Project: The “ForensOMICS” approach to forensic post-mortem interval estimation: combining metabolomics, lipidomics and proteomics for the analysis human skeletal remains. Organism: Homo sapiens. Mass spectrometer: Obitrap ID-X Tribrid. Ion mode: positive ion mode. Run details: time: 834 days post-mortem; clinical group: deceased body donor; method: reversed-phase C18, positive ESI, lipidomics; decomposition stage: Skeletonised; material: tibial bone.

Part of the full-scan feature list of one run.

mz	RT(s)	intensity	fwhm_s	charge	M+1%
994.752	405	2.3e5	14	-	-
727.527	405	2.0e5	4	-	-
718.026	405	2.0e5	13	-	-
762.052	405	1.9e5	8	-	-
610.578	405	1.9e5	4	-	-
527.310	405	4.8e5	5	1	39
717.591	405	3.2e5	6	-	-
1052.766	407	9.7e5	3	-	-
964.714	407	8.9e5	4	-	-
1037.775	407	8.2e5	11	1	36
920.688	407	7.4e5	11	-	-
1096.793	407	7.2e5	3	1	73
861.670	407	7.1e5	11	-	-
949.723	407	6.8e5	15	-	-
922.668	407	5.0e5	2	-	-
877.665	407	4.7e5	2	-	-
596.510	407	4.7e5	6	-	-
835.620	407	4.6e5	7	-	-
616.490	407	4.5e5	10	-	-
646.614	407	4.4e5	5	1	54
1009.744	407	4.3e5	7	-	-
1141.823	407	4.1e5	4	-	-
779.050	407	3.8e5	2	-	-
1185.849	407	3.6e5	6	-	-
910.125	407	3.6e5	12	-	-
777.578	407	3.5e5	11	-	-
1126.831	407	3.4e5	3	-	-
487.362	407	3.2e5	10	-	-
967.665	407	3.2e5	14	-	-
575.413	407	3.0e5	13	-	-
651.485	407	2.9e5	4	-	-
866.602	407	2.9e5	8	-	-
531.387	407	2.8e5	6	-	-
619.440	407	2.4e5	10	-	-
665.467	407	2.3e5	7	-	-
821.605	407	2.2e5	10	-	-
908.652	407	2.2e5	15	-	-
931.635	407	1.9e5	7	-	-
661.489	407	1.9e5	5	-	-
473.346	407	1.8e5	5	-	-
627.771	407	1.8e5	13	-	-
564.072	408	2.4e5	7	-	-
525.044	408	2.3e5	4	-	-
684.563	408	4.4e5	12	-	-
580.932	408	2.1e5	5	-	-
660.572	408	2.0e5	5	-	-
608.098	408	1.9e5	3	-	-
621.441	408	1.9e5	4	-	-
652.450	409	9.9e5	6	1	50
607.392	409	2.8e5	4	-	-
727.573	409	2.2e5	6	-	-
572.525	410	4.6e5	6	-	-
692.513	410	2.9e5	7	-	-
640.588	411	4.3e5	5	1	34
517.379	412	4.6e5	5	1	40
580.542	412	2.0e5	4	-	-
581.562	412	1.9e5	5	-	-
538.511	414	3.1e5	6	-	-
727.528	415	2.2e5	10	-	-
878.641	416	7.4e5	2	-	-
1125.827	416	6.1e5	8	-	-
636.447	416	5.9e5	10	-	-
822.573	416	5.5e5	4	-	-
483.879	416	4.6e5	18	-	-
598.489	416	4.1e5	6	-	-
597.752	416	4.0e5	16	-	-
467.414	416	3.8e5	6	-	-
539.719	416	2.9e5	13	-	-
924.642	416	2.6e5	11	-	-
783.564	416	2.3e5	13	-	-
946.655	416	2.3e5	28	-	-
752.517	416	2.1e5	21	-	-
629.973	416	2.0e5	10	-	-
695.482	416	2.0e5	7	-	-
563.430	416	2.0e5	5	-	-
823.075	416	1.9e5	7	-	-
536.404	417	3.1e5	6	-	-
441.330	417	2.0e5	9	-	-
429.373	418	4.9e5	5	1	31
640.515	418	4.3e5	5	1	53
627.437	418	2.5e5	8	-	-
546.431	418	3.4e5	5	1	47
642.604	418	2.4e5	6	-	-
514.393	419	1.9e5	8	-	-
563.552	420	3.8e5	6	1	40
710.594	420	3.1e5	6	-	-
622.625	420	3.0e5	12	-	-
608.610	420	2.2e5	6	-	-
504.368	420	1.9e5	5	-	-
1026.320	420	8.6e5	5	1	82
577.567	420	7.6e5	11	1	35
514.463	421	5.0e5	5	1	28
622.441	421	4.1e5	4	-	-
866.098	421	4.9e5	3	-	-
466.375	421	4.1e5	28	-	-
834.705	421	3.1e5	3	1	48
378.332	421	2.6e5	6	-	-
625.524	421	2.4e5	6	-	-
642.112	421	2.4e5	10	-	-
906.700	421	2.4e5	4	-	-
578.748	421	2.3e5	5	-	-
994.753	421	2.2e5	5	-	-
950.725	421	2.1e5	4	-	-
782.578	421	1.9e5	6	-	-
623.628	421	1.9e5	4	-	-
888.613	421	1.9e5	13	-	-
531.388	421	1.8e5	11	-	-
696.012	421	1.8e5	15	-	-
596.489	422	5.8e5	5	1	34
608.526	422	2.9e5	7	-	-
624.520	424	4.9e5	6	-	-
566.551	424	3.5e5	6	1	49
608.099	424	2.2e5	5	-	-
540.551	426	3.8e5	5	-	-
590.457	426	2.7e5	6	-	-
820.689	426	2.7e5	5	-	-
973.741	426	2.6e5	4	1	56
524.504	426	2.2e5	6	-	-
589.504	427	8.9e5	5	-	-
562.520	427	4.8e5	6	1	42
604.506	427	4.2e5	7	-	-
566.515	427	3.8e5	5	1	36
603.583	427	2.5e5	6	1	59
544.510	427	2.3e5	5	-	-
616.588	427	4.0e5	5	1	40
548.504	427	3.6e5	5	-	-
512.505	428	5.5e5	5	1	31
433.478	428	5.4e5	4	1	33
599.562	428	5.3e5	5	1	31
598.419	428	2.8e5	16	-	-
780.576	428	2.4e5	6	-	-
706.528	428	9.7e5	5	1	47
1124.824	428	8.3e5	9	-	-
534.487	428	2.4e5	3	-	-
903.131	428	2.1e5	7	-	-
369.353	429	7.3e5	5	1	36
584.502	429	3.0e5	5	-	-
1141.823	429	2.9e5	5	-	-
1185.849	429	2.8e5	7	-	-
705.517	429	2.4e5	9	-	-
806.589	429	2.4e5	5	-	-
562.483	429	2.3e5	6	-	-
846.311	429	2.1e5	4	-	-
966.696	429	2.0e5	4	-	-
429.374	429	7.0e5	4	1	29
818.280	429	6.0e5	4	1	80
572.466	429	4.1e5	6	-	-
922.669	429	3.9e5	3	-	-
613.541	429	3.5e5	4	-	-
945.653	429	2.8e5	7	-	-
794.674	429	2.6e5	4	-	-
1021.742	429	2.6e5	5	1	64
453.363	429	1.9e5	7	-	-
589.513	430	7.3e5	6	-	-
736.610	430	6.8e5	6	1	57
546.431	430	6.2e5	4	1	44
674.551	430	3.6e5	6	1	63
976.682	430	2.8e5	5	1	54
624.557	430	2.6e5	6	-	-
444.333	430	2.1e5	10	-	-
564.535	430	1.9e5	5	-	-
598.541	430	1.9e5	5	-	-
766.642	430	1.9e5	4	-	-
568.494	431	4.1e5	5	1	33
615.556	431	4.0e5	5	1	41
556.530	432	5.7e5	6	-	-
578.513	432	1.9e5	7	-	-
528.499	433	4.2e5	5	1	33
656.583	433	2.1e5	3	-	-
485.356	433	1.9e5	4	-	-
568.735	436	3.7e5	6	-	-
740.039	436	2.1e5	14	-	-
848.593	436	1.8e5	3	-	-
901.625	437	7.0e5	6	2	87
464.374	437	6.3e5	36	1	42
771.052	437	5.6e5	3	-	-
815.078	437	3.7e5	9	-	-
673.530	437	3.2e5	6	-	-
937.804	437	3.0e5	3	-	-
492.455	437	2.5e5	21	-	-
651.485	437	2.2e5	16	2	62
682.598	437	2.0e5	3	-	-
602.945	437	1.8e5	42	-	-
783.564	437	1.8e5	14	-	-
799.558	437	9.9e5	9	-	-
834.704	437	9.8e5	4	1	62
1036.772	437	9.5e5	5	1	56
880.114	437	8.5e5	5	1	23
557.445	437	8.2e5	9	1	24
816.641	437	8.0e5	10	-	-
821.570	437	7.6e5	5	-	-
584.437	437	7.4e5	10	-	-
728.589	437	7.1e5	5	-	-
628.464	437	7.1e5	17	-	-
1125.827	437	6.3e5	5	-	-
876.662	437	6.2e5	8	-	-
836.589	437	6.1e5	13	2	59
920.688	437	6.0e5	5	1	70
844.085	437	6.0e5	5	1	35
716.516	437	6.0e5	5	-	-
1008.741	437	5.6e5	8	1	55
1096.793	437	4.9e5	5	-	-
583.411	437	4.9e5	5	-	-
1140.819	437	4.9e5	8	1	71
702.501	437	4.7e5	3	-	-
658.475	437	4.7e5	10	-	-
806.673	437	4.6e5	5	1	46
923.638	437	4.5e5	5	-	-
760.542	437	4.3e5	5	1	72
880.616	437	4.3e5	5	-	-
865.596	437	4.2e5	6	1	84
673.495	437	4.2e5	5	2	53
576.412	437	3.8e5	11	-	-
887.609	437	3.7e5	7	1	51
480.427	437	3.5e5	9	-	-
946.656	437	3.5e5	3	-	-
598.453	437	3.4e5	5	-	-
834.220	437	3.1e5	5	1	75
660.517	437	3.0e5	5	-	-
680.807	437	2.9e5	3	-	-
967.664	437	2.8e5	4	1	68
757.037	437	2.6e5	13	-	-
859.104	437	2.5e5	13	-	-
717.556	437	2.4e5	12	-	-
862.250	437	2.4e5	5	1	53
508.458	437	2.4e5	23	1	53
989.678	437	2.1e5	7	2	95
909.623	437	2.1e5	6	2	144
720.628	437	2.0e5	5	-	-
602.474	437	2.0e5	10	-	-
484.382	437	1.8e5	5	-	-
507.370	437	1.8e5	4	-	-
554.515	438	8.3e5	6	1	34
536.504	438	8.1e5	6	1	35
554.463	438	7.4e5	4	1	27
964.714	438	7.0e5	4	-	-
878.641	438	7.0e5	5	-	-
832.636	438	6.7e5	5	1	45
1184.844	438	5.2e5	3	-	-
791.594	438	4.9e5	9	-	-
541.451	438	4.9e5	13	-	-
744.585	438	4.2e5	10	1	47
629.503	438	4.0e5	4	-	-
436.400	438	4.0e5	5	-	-
640.536	438	3.8e5	10	1	32
809.692	438	3.8e5	6	-	-
598.490	438	3.8e5	5	-	-
531.387	438	3.6e5	3	-	-
1053.770	438	3.5e5	5	-	-
487.361	438	3.5e5	10	-	-
945.652	438	3.3e5	5	-	-
575.413	438	3.1e5	7	-	-
642.516	438	2.9e5	4	-	-
409.373	438	2.7e5	18	-	-
739.537	438	2.6e5	9	-	-
805.573	438	2.5e5	10	1	65
612.505	438	2.3e5	3	-	-
853.580	438	2.1e5	4	-	-
789.648	438	2.1e5	5	-	-
707.493	438	2.0e5	8	-	-
931.636	438	2.0e5	7	2	64
686.541	438	1.9e5	13	-	-
752.517	438	1.9e5	15	-	-
762.052	439	1.8e5	7	2	73
870.607	439	3.6e5	6	1	64
576.497	439	2.4e5	5	-	-
808.688	440	7.7e5	7	-	-
754.620	440	5.8e5	6	-	-
726.588	440	5.2e5	5	-	-
780.657	440	2.7e5	6	-	-
763.631	440	2.4e5	6	-	-
519.712	440	2.2e5	11	-	-
801.063	440	2.0e5	13	-	-
563.431	440	2.0e5	10	-	-
641.778	440	1.9e5	21	3	90
626.477	440	2.1e5	6	-	-
596.527	440	1.9e5	4	-	-
835.620	441	3.0e5	4	-	-
685.641	441	2.5e5	6	1	60
950.726	441	2.1e5	7	-	-
631.453	441	2.1e5	4	-	-
692.523	441	2.1e5	7	-	-
612.520	442	8.2e5	4	1	46
522.598	442	7.0e5	4	1	40
654.531	442	6.2e5	5	1	56
734.569	442	6.0e5	5	1	41
549.063	442	5.2e5	12	-	-
438.343	442	4.3e5	10	-	-
625.524	442	2.5e5	4	-	-
511.402	442	2.1e5	5	-	-
498.400	442	2.1e5	4	-	-
748.570	442	2.0e5	15	-	-
734.491	443	4.4e5	6	1	60
604.583	445	5.6e5	5	1	44
608.099	445	2.5e5	15	-	-
774.253	445	2.2e5	4	1	74
753.589	446	5.8e5	6	1	28
610.505	446	3.1e5	5	-	-
808.583	446	2.8e5	5	1	63
880.515	446	2.5e5	5	1	51
539.719	447	2.6e5	6	-	-
711.656	447	2.1e5	7	-	-
755.623	447	3.7e5	5	1	48
726.588	448	8.3e5	5	1	48
731.544	448	5.3e5	5	-	-
848.720	449	9.8e5	6	1	61
754.620	449	8.5e5	5	-	-
820.689	449	5.5e5	5	1	61
624.520	449	5.5e5	5	-	-
803.662	449	2.9e5	5	1	68
571.601	449	2.9e5	6	-	-
570.598	451	5.2e5	6	-	-
783.638	451	3.4e5	9	-	-
676.516	451	2.5e5	6	-	-
909.622	451	2.1e5	21	-	-
822.704	452	6.3e5	6	1	49
590.516	452	2.1e5	11	-	-
849.599	452	2.0e5	16	-	-
777.647	452	2.1e5	4	1	51
794.673	453	2.9e5	6	1	51
784.642	453	1.9e5	16	-	-
757.622	453	9.2e5	6	1	58
368.332	453	5.9e5	4	1	35
768.635	453	3.5e5	5	1	40
565.474	453	1.9e5	5	-	-
583.745	454	2.4e5	24	-	-
564.471	455	8.6e5	5	-	-
968.166	455	2.9e5	3	-	-
627.772	455	2.6e5	14	-	-
651.987	455	2.2e5	5	-	-
499.315	456	5.5e5	6	1	33
584.541	457	2.2e5	6	1	41
809.653	457	3.5e5	8	-	-
514.393	457	2.0e5	5	-	-
721.646	458	5.4e5	5	1	53
686.630	458	2.3e5	5	1	48
1100.338	458	7.9e5	3	1	90
665.797	458	4.1e5	2	-	-
681.141	458	2.4e5	3	-	-
520.334	458	2.1e5	49	-	-
716.677	460	2.7e5	3	-	-
718.536	461	4.5e5	7	-	-
744.553	461	3.9e5	6	1	54
514.377	461	2.9e5	9	-	-
469.864	461	2.8e5	9	-	-
578.748	461	2.8e5	15	-	-
693.601	461	2.5e5	3	-	-
504.368	461	2.4e5	6	-	-
730.532	461	1.9e5	27	-	-
525.043	461	1.9e5	20	-	-
597.751	461	4.2e5	2	-	-
709.609	461	3.2e5	5	-	-
461.365	461	2.2e5	15	-	-
730.656	461	2.2e5	5	-	-
536.504	461	2.1e5	4	-	-
569.070	462	2.4e5	16	-	-
556.530	462	2.4e5	3	-	-
651.485	462	2.0e5	13	-	-
719.541	462	2.0e5	5	-	-
576.476	463	3.4e5	6	-	-
626.620	464	8.7e5	5	1	38
822.073	464	8.2e5	7	2	50
879.612	464	8.0e5	11	-	-
1121.090	464	7.9e5	4	1	67
610.625	464	7.5e5	5	1	49
582.557	464	6.0e5	6	-	-
864.802	464	5.6e5	3	1	35
820.600	464	5.2e5	21	1	36
638.609	464	5.1e5	5	1	54
924.140	464	4.6e5	10	-	-
1097.796	464	3.0e5	7	-	-
500.380	464	3.0e5	20	-	-
745.623	464	2.8e5	5	-	-
596.573	464	2.6e5	7	-	-
661.489	464	2.1e5	30	-	-
1038.778	464	2.1e5	17	-	-
568.442	464	1.9e5	16	-	-
1124.824	464	8.7e5	18	-	-
502.500	464	4.9e5	4	-	-
1052.767	464	4.8e5	17	-	-
946.154	464	4.7e5	3	-	-
532.386	464	4.3e5	5	-	-
448.338	464	3.9e5	6	-	-
506.393	464	3.7e5	6	-	-
888.112	464	3.6e5	5	-	-
541.416	464	3.6e5	3	-	-
622.472	464	3.5e5	4	-	-
700.557	464	3.3e5	4	-	-
685.566	464	2.9e5	6	-	-
552.483	464	2.7e5	6	-	-
608.100	464	2.6e5	4	-	-
423.388	464	2.6e5	19	-	-
504.702	464	2.4e5	3	-	-
463.344	464	2.2e5	10	-	-
967.664	464	2.1e5	5	-	-
539.719	464	2.0e5	20	-	-
848.632	464	2.0e5	10	-	-
858.665	464	1.9e5	5	-	-
627.437	465	2.4e5	9	-	-
611.608	465	2.2e5	4	-	-
